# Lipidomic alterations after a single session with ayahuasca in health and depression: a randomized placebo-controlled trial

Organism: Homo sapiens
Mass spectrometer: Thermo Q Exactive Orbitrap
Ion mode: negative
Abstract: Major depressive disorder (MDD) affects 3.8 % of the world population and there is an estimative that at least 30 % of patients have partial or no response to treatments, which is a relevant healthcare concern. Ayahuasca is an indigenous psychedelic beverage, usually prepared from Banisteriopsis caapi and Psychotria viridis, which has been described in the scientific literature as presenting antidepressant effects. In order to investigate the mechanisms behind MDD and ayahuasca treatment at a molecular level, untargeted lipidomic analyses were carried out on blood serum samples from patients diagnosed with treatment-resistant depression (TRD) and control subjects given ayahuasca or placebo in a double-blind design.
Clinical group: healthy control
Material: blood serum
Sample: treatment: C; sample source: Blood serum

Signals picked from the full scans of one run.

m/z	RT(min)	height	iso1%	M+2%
229.1807	11.52	2.4e5	-	-
309.1111	11.52	2.3e5	-	-
927.9472	11.52	2.1e5	-	-
139.0765	11.53	2.6e5	-	-
125.9947	11.53	2.6e5	-	-
418.2154	11.53	2.0e5	-	-
549.5615	11.54	2.9e5	-	-
351.1214	11.54	2.3e5	-	-
255.0875	11.54	2.1e5	-	-
448.9967	11.54	1.7e5	-	-
717.7496	11.55	3.8e5	54	-
465.9868	11.55	2.6e5	-	-
202.9969	11.55	2.3e5	-	-
214.1895	11.55	2.2e5	-	-
144.1110	11.55	2.2e5	-	-
467.2057	11.55	2.1e5	-	-
151.0764	11.55	2.0e5	-	-
309.1532	11.55	1.9e5	-	-
477.3248	11.55	1.8e5	-	-
198.1136	11.55	1.7e5	-	-
489.1908	11.58	2.4e5	-	-
243.0873	11.58	2.2e5	-	-
377.9668	11.58	2.1e5	-	-
306.0265	11.58	1.9e5	-	-
320.1099	11.58	1.8e5	-	-
325.1655	11.58	1.8e5	-	-
373.1503	11.58	1.7e5	-	-
323.2206	11.59	3.4e5	-	-
198.9756	11.59	2.5e5	-	-
362.9819	11.60	4.0e5	-	-
487.2544	11.60	2.9e5	-	-
451.2109	11.60	2.7e5	-	-
337.2054	11.60	2.7e5	-	-
282.2522	11.60	2.4e5	-	-
297.1344	11.60	2.3e5	-	-
297.1704	11.60	2.2e5	-	-
208.0155	11.60	2.2e5	-	-
301.0777	11.60	1.5e5	-	-
759.7961	11.61	3.8e5	-	-
377.2181	11.61	3.5e5	-	-
280.9788	11.61	3.4e5	-	-
422.3019	11.61	3.0e5	-	-
745.7803	11.61	2.9e5	-	-
127.0400	11.61	2.9e5	-	-
746.7839	11.61	2.3e5	-	-
352.2128	11.61	2.3e5	-	-
170.9112	11.61	1.8e5	-	-
450.1982	11.61	1.8e5	-	-
141.0532	11.61	1.8e5	-	-
141.0225	11.62	3.3e5	-	-
385.2234	11.62	2.4e5	-	-
485.3087	11.62	2.2e5	-	-
577.5925	11.64	2.3e5	-	-
221.1546	11.64	1.8e5	-	-
150.0018	11.65	2.1e5	-	-
477.2703	11.65	2.1e5	-	-
241.0713	11.65	2.0e5	-	-
418.2154	11.65	2.0e5	-	-
349.1422	11.65	2.0e5	-	-
234.1580	11.65	2.0e5	-	-
187.0611	11.65	2.0e5	-	-
195.1026	11.65	1.8e5	-	-
267.2332	11.65	1.7e5	-	-
169.0507	11.65	1.6e5	-	-
317.1241	11.66	2.7e5	-	-
501.2709	11.66	2.6e5	-	-
214.1087	11.66	2.3e5	-	-
337.1422	11.66	2.2e5	-	-
264.1606	11.66	2.1e5	-	-
369.2645	11.66	2.1e5	-	-
413.2908	11.66	1.7e5	-	-
787.8273	11.67	3.2e5	-	-
381.1683	11.67	2.1e5	-	-
117.0557	11.67	1.9e5	-	-
217.0136	11.68	4.1e5	-	-
397.3321	11.68	2.6e5	-	-
461.3121	11.68	2.3e5	-	-
432.9507	11.68	2.2e5	-	-
225.9945	11.68	1.9e5	-	-
321.1111	11.68	1.9e5	-	-
216.9888	11.68	1.8e5	-	-
431.2650	11.68	1.7e5	-	-
202.0293	11.69	3.2e5	-	-
801.8427	11.69	3.1e5	-	-
464.0154	11.69	2.5e5	-	-
467.3738	11.69	2.3e5	-	-
365.2362	11.69	2.1e5	-	-
197.0819	11.69	2.1e5	-	-
167.0713	11.69	1.9e5	-	-
457.2450	11.71	3.2e5	-	-
319.1762	11.71	3.1e5	-	-
459.2235	11.71	2.7e5	-	-
187.0098	11.71	2.6e5	-	-
469.1576	11.71	2.3e5	-	-
149.0607	11.71	2.1e5	-	-
269.1027	11.71	2.0e5	-	-
432.2319	11.71	1.9e5	-	-
451.3791	11.71	1.9e5	-	-
476.9833	11.71	1.8e5	-	-
276.9587	11.72	3.5e5	-	-
213.0769	11.72	2.8e5	-	-
487.2906	11.72	2.5e5	-	-
483.1734	11.72	2.3e5	-	-
313.2748	11.72	2.2e5	-	-
101.0608	11.72	2.1e5	-	-
245.1758	11.72	1.9e5	-	-
355.2125	11.72	1.8e5	-	-
313.1748	11.73	2.5e5	-	-
203.0925	11.73	2.3e5	-	-
373.2594	11.73	1.5e5	-	-
301.2020	11.74	3.7e5	-	-
392.1560	11.74	2.3e5	-	-
1163.8937	11.74	2.2e5	-	-
523.2558	11.74	2.0e5	-	-
477.3247	11.74	1.8e5	-	-
503.2073	11.74	1.7e5	-	-
381.1320	11.74	1.6e5	-	-
447.2709	11.76	3.0e5	-	-
329.1970	11.76	2.6e5	-	-
409.4049	11.76	2.3e5	-	-
100.9336	11.77	2.7e5	-	-
491.2484	11.77	2.4e5	-	-
399.2026	11.78	3.4e5	-	-
233.1030	11.78	2.4e5	-	-
467.2054	11.78	2.2e5	-	-
477.2337	11.78	2.1e5	-	-
150.0018	11.78	2.1e5	-	-
515.3221	11.78	2.1e5	-	-
341.2062	11.78	1.9e5	-	-
353.1730	11.78	1.8e5	-	-
457.2807	11.79	3.1e5	-	-
517.3013	11.79	2.9e5	-	-
110.9758	11.79	2.8e5	-	-
309.1110	11.79	2.7e5	-	-
108.9965	11.79	2.5e5	-	-
311.1266	11.79	2.5e5	-	-
139.0764	11.79	2.4e5	-	-
306.0265	11.79	1.9e5	-	-
279.1004	11.79	1.7e5	-	-
155.1077	11.80	4.4e5	-	-
229.1443	11.80	4.4e5	-	-
211.1339	11.80	4.4e5	-	-
473.2781	11.80	4.1e5	-	-
375.2387	11.80	3.7e5	-	-
287.1865	11.80	3.7e5	-	-
350.9478	11.80	3.3e5	-	-
141.0220	11.80	3.1e5	-	-
351.2518	11.80	2.8e5	-	-
173.0041	11.80	2.7e5	-	-
141.0123	11.80	2.4e5	-	-
627.0179	11.80	2.4e5	-	-
315.2539	11.80	2.2e5	-	-
170.9112	11.80	2.1e5	-	-
141.0531	11.80	1.7e5	-	-
408.1897	11.82	3.3e5	-	-
213.0154	11.82	3.3e5	-	-
461.2756	11.82	2.8e5	-	-
431.1918	11.82	2.7e5	-	-
533.2961	11.82	2.5e5	-	-
135.0452	11.82	2.2e5	-	-
283.2282	11.82	2.2e5	-	-
211.0976	11.82	2.1e5	-	-
351.1577	11.82	1.7e5	-	-
383.2803	11.83	3.8e5	-	-
229.1807	11.83	3.5e5	-	-
447.2235	11.83	3.0e5	-	-
387.2387	11.83	2.8e5	-	-
281.1744	11.83	2.7e5	-	-
171.0663	11.83	2.6e5	-	-
427.3061	11.83	2.5e5	-	-
267.2330	11.83	2.4e5	-	-
519.1489	11.83	2.4e5	-	-
112.0768	11.83	2.3e5	-	-
668.6024	11.83	2.3e5	-	-
477.3248	11.83	2.2e5	-	-
341.2227	11.83	2.2e5	-	-
467.3740	11.83	2.2e5	-	-
377.1820	11.83	2.0e5	-	-
425.3636	11.83	2.0e5	-	-
399.2387	11.84	3.9e5	-	-
287.1501	11.84	3.8e5	-	-
327.1451	11.84	3.5e5	-	-
459.3272	11.84	3.3e5	-	-
670.5739	11.84	2.9e5	-	-
391.2336	11.84	2.8e5	-	-
231.0873	11.84	2.7e5	-	-
253.1074	11.84	2.7e5	-	-
485.2755	11.84	2.6e5	-	-
371.2801	11.84	2.4e5	-	-
494.2237	11.84	2.1e5	-	-
425.3273	11.85	3.2e5	-	-
380.1569	11.85	3.1e5	-	-
141.0226	11.85	3.1e5	-	-
382.3408	11.85	2.6e5	-	-
335.1266	11.85	2.3e5	-	-
365.2361	11.85	2.1e5	-	-
222.9520	11.85	2.1e5	-	-
321.1111	11.85	2.1e5	-	-
407.2825	11.85	2.1e5	-	-
319.2124	11.85	1.7e5	-	-
